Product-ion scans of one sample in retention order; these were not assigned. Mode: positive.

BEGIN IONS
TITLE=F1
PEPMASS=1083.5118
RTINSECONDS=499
535.2710 100
537.2852 37
536.2742 36
538.2888 14
549.2499 3
539.2903 2
571.2361 1
END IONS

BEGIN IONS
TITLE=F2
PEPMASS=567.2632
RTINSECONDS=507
567.2613 100
565.2461 78
310.3133 35
523.2672 31
282.2811 31
505.2633 28
123.0425 23
209.0825 17
197.0780 14
539.2690 13
165.0901 12
295.1514 11
137.0562 10
309.1665 10
495.2779 10
521.2711 10
163.0716 10
503.2424 9
253.1040 9
109.1008 9
311.3130 9
323.1479 9
END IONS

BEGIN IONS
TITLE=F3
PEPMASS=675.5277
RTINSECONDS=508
675.5290 100
573.4610 12
574.4686 6
123.0420 5
197.0773 4
137.0573 2
193.0826 2
329.1613 2
295.1519 2
673.4298 2
369.1917 2
181.0858 2
209.0797 2
575.4602 2
283.1143 2
673.4952 2
255.1134 1
673.3815 1
211.0927 1
363.2133 1
251.1320 1
121.0993 1
END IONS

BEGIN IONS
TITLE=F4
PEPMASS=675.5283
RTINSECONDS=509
675.5279 100
573.4611 15
123.0428 7
574.4700 6
181.0846 6
673.4611 5
329.1541 4
295.1559 4
211.0937 3
267.1204 3
311.1468 3
239.0914 3
673.3557 3
195.0995 3
673.4045 3
209.0775 3
293.1392 3
137.0561 3
197.0814 3
313.1629 3
255.1178 3
179.0666 3
END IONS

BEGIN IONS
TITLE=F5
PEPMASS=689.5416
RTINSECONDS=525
689.5460 100
123.0415 28
329.1564 20
137.0587 15
587.4754 13
195.0993 12
179.0690 10
237.1151 10
181.0861 9
387.2011 9
311.1500 9
385.1789 9
403.2039 8
251.1245 8
295.1516 8
193.0827 8
209.0799 8
197.0773 8
397.1841 7
687.4810 7
235.1326 7
383.1094 7
END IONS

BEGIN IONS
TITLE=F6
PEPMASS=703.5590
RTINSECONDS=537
703.5599 100
601.4926 14
602.4940 6
137.0595 4
255.1227 4
123.0427 4
209.0776 4
427.1091 4
197.0789 4
181.0845 4
329.1570 3
341.1598 3
195.1003 3
211.0929 2
237.1094 2
409.1190 2
253.1382 2
701.4841 2
701.5384 2
395.0922 2
295.1456 2
179.0687 2
END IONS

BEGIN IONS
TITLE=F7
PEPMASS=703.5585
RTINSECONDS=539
703.5576 100
123.0417 23
601.4924 14
341.1585 12
255.1211 12
137.0573 11
209.0762 10
195.0983 10
399.2028 9
181.0852 9
427.1099 9
211.0946 8
223.0933 8
311.1447 8
197.0776 7
602.5037 7
701.5123 7
369.1911 7
267.1192 6
269.1395 6
385.1800 6
253.1036 6
END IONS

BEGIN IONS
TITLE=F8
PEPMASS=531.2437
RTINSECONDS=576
123.0417 100
137.0585 52
255.1239 47
197.0797 45
529.4239 34
209.0777 33
165.0544 28
181.0845 25
211.0939 23
237.1087 23
179.0689 22
193.0816 22
529.2684 22
267.1235 19
253.1386 18
329.1615 17
195.0995 17
269.1341 17
139.0717 15
183.0643 15
251.1309 15
325.1664 15
END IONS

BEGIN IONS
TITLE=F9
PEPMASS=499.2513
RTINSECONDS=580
123.0417 100
181.0827 57
237.1073 50
197.0782 43
137.0579 42
195.1005 41
223.0950 40
251.1262 39
295.1507 34
179.1052 33
255.1215 26
193.0829 26
253.1041 24
235.1309 24
497.2768 24
309.1699 23
369.1871 21
499.2516 21
307.1540 20
179.0677 20
139.0747 18
267.1233 18
END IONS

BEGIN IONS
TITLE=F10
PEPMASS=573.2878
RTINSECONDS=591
123.0428 100
181.0841 60
237.1120 58
195.0995 49
137.0587 41
255.1195 38
121.0641 36
197.0784 34
329.1566 31
311.1466 30
183.0638 29
193.0843 26
313.1629 23
223.0916 22
209.0785 22
571.2900 21
211.0958 21
235.1297 21
295.1535 20
267.1209 20
571.4714 20
179.0701 17
END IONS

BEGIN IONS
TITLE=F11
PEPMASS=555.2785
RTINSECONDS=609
123.0417 100
181.0835 82
237.1123 57
295.1524 49
195.1001 48
209.0787 46
197.0786 45
137.0573 44
553.2896 39
255.1218 31
253.1044 30
536.4998 29
193.0837 27
555.2814 23
311.1453 23
179.0702 23
293.1367 22
325.1652 22
211.0923 21
177.0890 21
251.1249 20
277.1435 20
END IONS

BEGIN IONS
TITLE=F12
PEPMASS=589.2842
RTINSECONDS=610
123.0415 100
195.0995 60
181.0841 58
197.0795 58
255.1209 53
329.1584 46
137.0571 42
237.1094 38
251.1256 32
587.4956 31
209.0785 31
193.0841 30
211.0953 30
587.3000 27
341.1574 26
325.1622 24
183.0645 22
311.1437 22
223.0954 22
587.4504 21
279.1190 20
281.1324 20
END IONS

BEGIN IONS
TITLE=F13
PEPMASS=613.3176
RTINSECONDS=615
123.0419 100
237.1115 66
137.0574 57
181.0839 55
195.1007 51
295.1520 50
197.0770 50
311.1462 43
255.1230 41
209.0791 40
613.3250 38
329.1598 38
235.1310 35
179.1068 33
193.0857 30
251.1291 30
325.1635 29
323.1458 28
221.1172 27
341.1565 26
309.1659 26
313.1623 26
END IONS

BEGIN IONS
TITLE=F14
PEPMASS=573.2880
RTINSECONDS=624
571.5035 100
123.0423 79
181.0840 66
255.1221 60
195.0997 51
237.1108 48
137.0579 45
329.1572 45
197.0784 35
311.1467 35
267.1214 34
223.0960 33
235.1299 31
209.0794 29
295.1497 29
573.2923 27
121.0639 27
251.1236 23
179.0699 21
253.1420 20
211.0957 20
325.1615 20
END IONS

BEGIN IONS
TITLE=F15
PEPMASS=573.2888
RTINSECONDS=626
571.5040 100
123.0424 91
181.0842 71
237.1116 62
329.1566 58
197.0778 56
137.0576 52
195.0995 40
255.1204 38
267.1206 34
209.0781 29
311.1455 28
295.1546 28
253.1423 27
573.2924 27
269.1352 25
313.1622 25
571.2992 23
309.1678 22
235.1317 22
251.1272 22
281.1385 22
END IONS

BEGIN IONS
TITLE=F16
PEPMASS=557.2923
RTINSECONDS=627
123.0422 100
181.0847 80
237.1119 76
197.0800 68
137.0575 62
255.1203 53
195.0987 51
223.0952 50
295.1530 43
251.1262 41
209.0782 41
253.1437 33
557.2950 33
239.1233 31
193.0844 27
555.3159 26
313.1566 25
329.1580 25
235.1299 25
311.1461 25
267.1188 24
555.2787 24
END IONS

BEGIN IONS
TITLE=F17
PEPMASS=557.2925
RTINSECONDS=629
123.0422 100
181.0838 77
197.0784 68
137.0578 64
255.1208 62
237.1100 61
209.0801 45
311.1458 42
193.0850 38
555.2834 38
295.1531 37
195.0990 37
223.0955 33
251.1263 32
239.1236 31
235.1308 30
177.0906 29
183.0641 25
179.0682 25
329.1599 25
253.1027 24
253.1412 24
END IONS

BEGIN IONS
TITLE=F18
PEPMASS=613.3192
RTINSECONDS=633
123.0427 100
181.0838 55
295.1528 54
237.1096 49
137.0578 45
209.0778 42
195.1005 40
197.0801 39
255.1214 38
329.1579 35
311.1468 33
193.0844 29
323.1466 27
295.1201 26
251.1259 26
611.3363 24
267.1243 23
313.1649 23
223.0921 22
179.0688 21
235.1322 21
309.1677 20
END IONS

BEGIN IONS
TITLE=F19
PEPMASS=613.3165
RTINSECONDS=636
181.0846 100
123.0431 87
295.1525 76
237.1091 60
195.1009 60
329.1563 59
311.1486 54
209.0784 52
255.1190 50
137.0587 45
197.0786 39
309.1684 38
313.1628 38
251.1261 35
193.0817 35
239.1254 32
323.1449 32
183.0643 31
341.1564 29
235.1316 29
165.0521 29
613.3230 29
END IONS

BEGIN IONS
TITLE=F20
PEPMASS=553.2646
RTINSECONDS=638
550.6307 100
551.6329 49
123.0426 47
237.1105 35
181.0837 25
137.0582 20
197.0797 17
195.0985 17
209.0792 17
223.0931 16
295.1529 16
179.0684 16
551.3541 15
311.1433 14
551.2787 14
293.1374 14
163.0741 13
235.1319 13
251.1270 11
277.1424 11
307.1501 11
177.0886 10
END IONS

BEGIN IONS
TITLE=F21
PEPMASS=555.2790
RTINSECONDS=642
123.0424 100
237.1112 71
181.0836 54
195.1003 48
137.0577 45
295.1504 42
555.2773 42
255.1210 41
209.0792 39
235.1324 35
197.0789 32
223.0960 30
553.2714 30
251.1268 30
221.1140 27
163.0731 26
179.1057 24
277.1437 23
267.1215 22
313.1626 22
177.0885 22
311.1494 20
END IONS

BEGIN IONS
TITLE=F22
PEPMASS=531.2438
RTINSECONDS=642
123.0426 100
255.1216 64
137.0577 55
181.0838 54
197.0790 51
209.0779 37
237.1107 31
195.1000 31
267.1206 29
211.0956 29
529.4235 28
529.4499 26
179.0672 25
271.1153 23
529.2618 23
251.1288 22
193.0824 22
183.0625 20
223.0919 19
165.0515 19
253.1059 17
269.1361 17
END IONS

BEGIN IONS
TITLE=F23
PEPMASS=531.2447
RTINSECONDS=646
123.0422 100
181.0838 55
137.0583 54
255.1217 47
197.0799 36
195.1001 30
209.0800 30
267.1188 22
237.1108 20
165.0530 19
211.0929 19
179.0686 19
239.0919 19
529.4229 17
223.0950 17
341.1595 17
251.1250 16
529.2963 16
295.1518 15
271.1190 15
121.0631 15
529.2749 14
END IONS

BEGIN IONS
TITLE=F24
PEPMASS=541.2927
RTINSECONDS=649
123.0419 100
181.0847 92
237.1093 87
295.1526 55
235.1300 53
195.0993 51
197.0793 49
209.0800 45
539.2765 42
251.1265 41
255.1223 41
179.0687 40
137.0585 36
223.0932 35
541.2965 31
221.1161 30
309.1688 29
163.0738 26
121.0627 25
265.1095 25
267.1194 25
349.2023 24
END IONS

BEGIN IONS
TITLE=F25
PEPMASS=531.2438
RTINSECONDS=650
123.0425 100
255.1203 81
181.0839 61
197.0789 54
137.0569 50
211.0940 44
179.0685 39
251.1256 36
209.0802 36
195.1011 35
267.1203 29
529.4120 29
179.1055 27
237.1099 27
271.1155 26
329.1567 26
193.0836 24
223.0923 21
529.2623 19
281.1349 19
277.1805 19
339.1758 16
END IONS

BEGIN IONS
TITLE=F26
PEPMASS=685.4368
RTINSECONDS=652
685.4366 100
123.0418 6
255.1210 4
137.0584 4
329.1562 3
181.0854 3
237.1091 3
193.0832 3
381.1903 2
209.0788 2
325.1584 2
369.1897 2
197.0788 2
683.3671 2
311.1445 2
295.1511 2
253.1061 2
323.1451 2
341.1570 2
211.0944 2
223.0944 2
195.1011 2
END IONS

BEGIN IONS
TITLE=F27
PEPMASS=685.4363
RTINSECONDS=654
685.4365 100
123.0414 3
137.0582 3
181.0833 3
329.1594 2
255.1206 2
237.1106 2
209.0794 2
381.1902 2
325.1656 2
369.1881 1
341.1590 1
311.1481 1
195.0993 1
683.3481 1
253.1038 1
223.0938 1
197.0789 1
383.1677 1
179.0672 1
295.1517 1
193.0851 1
END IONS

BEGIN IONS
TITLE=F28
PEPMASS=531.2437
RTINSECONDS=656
123.0428 100
197.0785 54
137.0590 51
181.0849 39
255.1200 38
195.0992 35
179.0695 30
529.2650 26
211.0936 26
209.0825 25
529.4206 24
267.1220 22
253.1072 21
237.1118 21
193.0831 20
165.0519 19
295.1530 19
183.0640 19
138.0639 17
251.1254 16
339.1786 16
225.0747 16
END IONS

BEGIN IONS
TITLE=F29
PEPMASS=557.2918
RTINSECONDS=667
123.0418 100
181.0847 88
237.1097 80
251.1261 54
209.0780 52
137.0589 51
195.0993 49
557.2968 47
197.0795 41
193.0842 40
179.0681 40
295.1506 39
223.0941 38
311.1473 38
555.3103 33
555.2792 32
255.1205 32
293.1378 30
239.1262 28
351.1751 27
253.1395 27
165.0553 26
END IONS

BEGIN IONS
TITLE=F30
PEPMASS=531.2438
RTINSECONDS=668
123.0423 100
181.0852 74
197.0802 65
137.0577 59
255.1201 51
237.1093 42
195.0995 41
209.0789 40
269.1356 39
179.0684 36
211.0946 35
165.0530 32
267.1204 30
193.0847 30
529.2648 27
283.1153 25
529.4445 23
253.1035 22
529.3550 22
529.3874 22
221.1175 22
329.1583 20
END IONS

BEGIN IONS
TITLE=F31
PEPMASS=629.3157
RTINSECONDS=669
123.0419 100
237.1108 77
329.1593 75
137.0580 68
181.0843 65
255.1197 62
197.0799 44
311.1448 43
341.1599 37
295.1510 36
195.0983 36
209.0788 36
325.1630 34
251.1237 32
223.0945 31
253.1060 27
193.0831 27
313.1628 27
267.1198 24
179.0680 24
253.1425 22
323.1450 21
END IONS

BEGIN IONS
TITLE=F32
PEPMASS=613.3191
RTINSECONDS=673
137.0580 100
123.0424 98
181.0833 89
237.1107 78
329.1576 64
209.0785 58
197.0799 58
195.1017 54
311.1469 48
295.1536 45
223.0962 43
255.1224 39
253.1059 37
611.3104 37
179.0695 34
267.1191 32
235.1309 31
163.0746 29
253.1422 29
193.0849 27
239.0918 27
293.1343 25
END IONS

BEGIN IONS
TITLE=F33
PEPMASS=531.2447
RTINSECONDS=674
123.0421 100
197.0792 72
137.0583 55
195.1002 53
255.1216 50
181.0852 46
211.0942 36
237.1106 35
209.0782 31
269.1393 29
529.4167 28
267.1191 26
271.1145 23
183.0632 22
529.2708 21
341.1593 21
329.1559 21
223.0950 20
529.4532 19
193.0831 19
253.1051 18
343.1717 18
END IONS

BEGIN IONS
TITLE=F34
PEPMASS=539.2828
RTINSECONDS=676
282.2812 100
299.3064 20
123.0422 20
281.2955 18
283.2823 18
237.1112 15
195.0999 13
181.0846 11
295.1529 10
223.0950 10
221.1159 9
251.1259 8
277.1418 8
209.0785 8
193.0845 8
537.2624 7
293.1341 7
235.1318 7
293.1733 7
539.2822 6
537.3291 6
351.1759 6
END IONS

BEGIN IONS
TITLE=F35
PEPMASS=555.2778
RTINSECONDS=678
123.0413 100
181.0839 85
237.1110 76
195.0997 61
137.0566 53
197.0790 53
295.1519 49
251.1250 44
223.0942 43
311.1489 41
209.0797 39
177.0884 37
179.0685 36
267.1190 35
253.1062 33
255.1207 32
179.1055 29
553.5422 27
253.1393 27
235.1323 26
309.1668 25
163.0729 24
END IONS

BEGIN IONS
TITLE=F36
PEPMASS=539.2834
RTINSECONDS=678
282.2797 100
123.0430 44
181.0853 33
237.1101 29
295.1533 27
195.1000 26
299.3065 20
193.0840 19
179.0684 18
537.3005 18
539.2854 18
283.2854 17
281.2972 17
537.2559 16
137.0582 15
209.0790 15
293.1716 15
235.1327 15
221.1149 15
255.1190 14
223.0964 13
351.1831 13
END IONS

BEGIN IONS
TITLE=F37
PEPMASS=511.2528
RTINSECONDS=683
123.0415 100
237.1093 62
181.0848 57
209.0779 55
223.0933 45
137.0587 38
251.1251 36
197.0781 35
267.1200 35
509.2400 32
193.0827 31
255.1212 28
163.0726 26
195.0995 25
179.0683 23
177.0883 22
295.1505 21
207.0998 21
509.2763 21
235.1326 20
183.0656 18
179.1021 18
END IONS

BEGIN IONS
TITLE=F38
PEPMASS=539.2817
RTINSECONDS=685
282.2805 100
123.0415 53
237.1090 53
295.1506 44
181.0845 41
179.0688 28
281.2965 26
537.2593 26
539.2834 25
137.0587 25
221.1162 24
195.0996 23
209.0791 23
193.0834 22
177.0892 22
277.1411 22
295.1144 20
223.0944 20
283.2834 19
179.1042 19
235.1330 19
409.2197 18
END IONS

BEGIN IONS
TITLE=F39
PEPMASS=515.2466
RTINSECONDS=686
123.0423 100
181.0839 57
237.1092 52
137.0576 51
255.1216 37
195.1011 37
197.0791 34
121.0636 31
209.0816 31
179.0691 27
251.1252 25
295.1525 20
239.0891 19
179.1066 17
267.1212 17
165.0537 16
253.1071 16
221.1170 16
193.0846 16
235.1316 15
325.1651 14
513.2635 14
END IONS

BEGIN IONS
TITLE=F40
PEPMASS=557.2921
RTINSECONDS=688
123.0425 100
237.1103 63
181.0843 62
197.0789 53
195.1002 47
295.1524 36
251.1261 36
557.2897 34
209.0812 33
137.0583 33
255.1210 28
193.0848 27
235.1305 25
311.1451 22
223.0946 22
555.3085 20
179.1047 20
179.0677 19
239.1235 19
554.5530 19
351.1800 17
221.1160 17
END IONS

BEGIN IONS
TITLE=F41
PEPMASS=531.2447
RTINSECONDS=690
123.0425 100
255.1213 74
197.0795 55
181.0841 52
137.0566 44
209.0787 34
237.1096 34
195.0993 29
529.4209 25
211.0960 23
193.0824 23
529.2676 23
253.1035 22
121.0634 21
179.0695 21
329.1585 21
165.0508 19
529.3448 19
341.1563 18
235.1301 18
269.1378 17
311.1469 17
END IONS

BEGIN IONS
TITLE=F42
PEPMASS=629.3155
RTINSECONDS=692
123.0421 100
329.1581 90
181.0839 68
255.1210 62
137.0571 56
209.0795 52
629.3181 50
237.1105 50
195.1006 48
295.1517 48
197.0779 46
325.1647 45
311.1486 44
251.1262 38
183.0632 36
253.1407 35
313.1620 34
253.1058 32
179.0665 32
267.1202 29
309.1682 27
627.3314 26
END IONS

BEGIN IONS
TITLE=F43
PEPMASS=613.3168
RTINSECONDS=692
123.0425 100
237.1105 67
181.0851 65
329.1595 49
195.1002 47
295.1525 45
197.0785 45
137.0580 43
255.1208 42
311.1469 36
253.1073 34
223.0964 34
251.1284 33
209.0788 32
309.1660 30
313.1636 30
293.1364 30
183.0621 29
325.1660 28
163.0741 27
179.1046 27
323.1466 26
END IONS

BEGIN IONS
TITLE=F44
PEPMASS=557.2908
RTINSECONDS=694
123.0423 100
237.1100 83
181.0851 73
195.1000 52
197.0798 49
209.0786 45
193.0835 45
137.0576 43
295.1540 42
251.1249 39
557.2953 35
253.1048 35
555.2749 33
179.0688 31
253.1431 31
311.1467 29
235.1320 28
223.0969 28
255.1209 27
313.1612 27
177.0901 27
165.0544 23
END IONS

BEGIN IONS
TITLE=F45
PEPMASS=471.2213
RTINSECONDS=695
123.0425 100
209.0800 73
181.0834 64
223.0966 39
237.1092 36
195.1002 36
197.0794 35
255.1203 35
267.1237 29
179.0694 29
469.2392 27
137.0585 27
207.0996 26
281.1361 24
165.0523 23
251.1236 22
237.1454 20
469.3075 19
471.2190 17
295.1555 16
283.1159 16
279.1204 16
END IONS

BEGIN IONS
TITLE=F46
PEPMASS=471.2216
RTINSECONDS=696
123.0421 100
209.0782 92
181.0850 89
223.0950 38
137.0597 37
267.1193 35
195.1000 34
237.1122 34
251.1253 32
255.1205 31
251.0867 29
281.1368 28
179.0687 26
121.0611 25
221.1161 25
193.0834 23
207.1004 23
197.0782 22
183.0631 22
469.2415 22
165.0504 20
177.0887 19
END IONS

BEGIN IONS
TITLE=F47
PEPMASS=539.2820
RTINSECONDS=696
123.0421 100
237.1105 94
181.0848 62
295.1528 57
251.1263 56
539.2787 52
195.1001 51
537.2889 49
235.1324 42
179.1051 40
137.0579 39
209.0795 39
351.1801 36
193.0834 35
293.1372 33
177.0892 32
253.1032 31
282.2800 29
179.0687 28
221.1161 27
407.2035 27
353.1910 26
END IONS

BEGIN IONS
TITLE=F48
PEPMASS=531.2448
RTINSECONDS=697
123.0425 100
137.0577 89
181.0839 78
197.0793 63
255.1216 60
209.0782 45
193.0838 44
195.0992 42
237.1085 36
269.1331 33
211.0934 30
253.1080 28
295.1559 28
529.2652 27
235.1307 25
179.0677 25
165.0518 24
529.4136 24
311.1474 24
251.0909 21
183.0640 20
329.1572 19
END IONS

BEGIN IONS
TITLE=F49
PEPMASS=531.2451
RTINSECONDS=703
123.0421 100
197.0789 64
181.0853 51
255.1209 50
137.0571 48
209.0817 45
195.1001 37
211.0944 32
237.1097 30
267.1207 25
529.4235 25
253.1425 23
179.0695 21
271.1197 21
183.0635 20
165.0521 18
223.0937 18
251.1221 17
311.1515 17
139.0717 16
529.2634 16
253.1048 15
END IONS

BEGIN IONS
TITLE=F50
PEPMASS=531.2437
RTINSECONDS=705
123.0420 100
181.0852 74
197.0801 67
137.0586 60
255.1217 58
237.1118 50
529.4235 48
311.1480 40
183.0624 39
211.0943 37
195.0991 36
209.0806 35
193.0834 35
267.1217 34
179.0686 32
529.2604 32
251.1265 26
341.1559 26
271.1142 25
139.0740 25
121.0620 24
329.1596 24
END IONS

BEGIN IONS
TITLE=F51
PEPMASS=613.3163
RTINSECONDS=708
123.0424 100
181.0839 83
237.1103 70
295.1532 54
195.1005 52
329.1596 48
137.0585 45
197.0800 38
311.1488 38
255.1215 36
209.0779 34
223.0952 29
193.0835 27
253.1086 24
251.1255 24
611.3309 24
179.1057 24
325.1635 22
253.1420 22
179.0685 22
611.2961 20
309.1685 20
END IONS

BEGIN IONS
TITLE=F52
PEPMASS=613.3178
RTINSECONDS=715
123.0425 100
237.1116 89
181.0837 76
295.1499 51
195.0997 46
137.0585 44
311.1482 42
209.0804 35
613.3151 35
329.1563 34
341.1574 29
313.1648 29
193.0838 27
197.0789 27
179.0667 27
325.1676 25
269.1341 25
267.1216 25
255.1215 24
323.1468 24
239.0900 24
251.1248 23
END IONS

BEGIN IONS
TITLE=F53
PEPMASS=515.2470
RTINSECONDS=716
123.0420 100
181.0838 79
137.0580 78
255.1222 72
237.1108 65
195.0990 54
209.0806 51
197.0799 48
325.1647 33
179.0672 33
211.0929 32
193.0831 32
251.1266 31
223.0945 30
177.0878 26
311.1484 26
267.1209 25
239.0889 25
513.2691 24
295.1542 24
313.1607 20
183.0624 20
END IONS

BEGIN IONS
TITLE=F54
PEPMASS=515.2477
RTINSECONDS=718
123.0422 100
197.0796 63
237.1112 61
181.0861 55
195.0992 49
137.0573 43
255.1212 42
209.0797 40
179.0696 35
251.1263 34
193.0844 34
267.1237 26
325.1640 26
183.0643 25
239.0912 24
163.0724 23
221.1144 22
177.0880 21
211.0941 21
223.0927 20
311.1421 19
269.1362 19
END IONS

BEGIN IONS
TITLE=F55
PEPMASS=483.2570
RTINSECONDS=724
123.0422 100
237.1110 77
481.2590 56
483.2580 50
235.1305 47
195.1007 44
179.0683 40
181.0841 35
137.0571 35
295.1506 33
163.0753 32
209.0800 30
223.0949 30
193.0834 30
197.0777 25
251.1263 25
179.1047 23
353.1963 21
165.0532 20
177.0884 19
351.1773 19
255.1213 18
END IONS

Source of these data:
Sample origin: Ceratotherium simum simum
MS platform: maXis
Preparation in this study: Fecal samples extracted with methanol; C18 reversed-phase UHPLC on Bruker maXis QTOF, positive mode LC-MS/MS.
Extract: methanol
Material: feces
Method: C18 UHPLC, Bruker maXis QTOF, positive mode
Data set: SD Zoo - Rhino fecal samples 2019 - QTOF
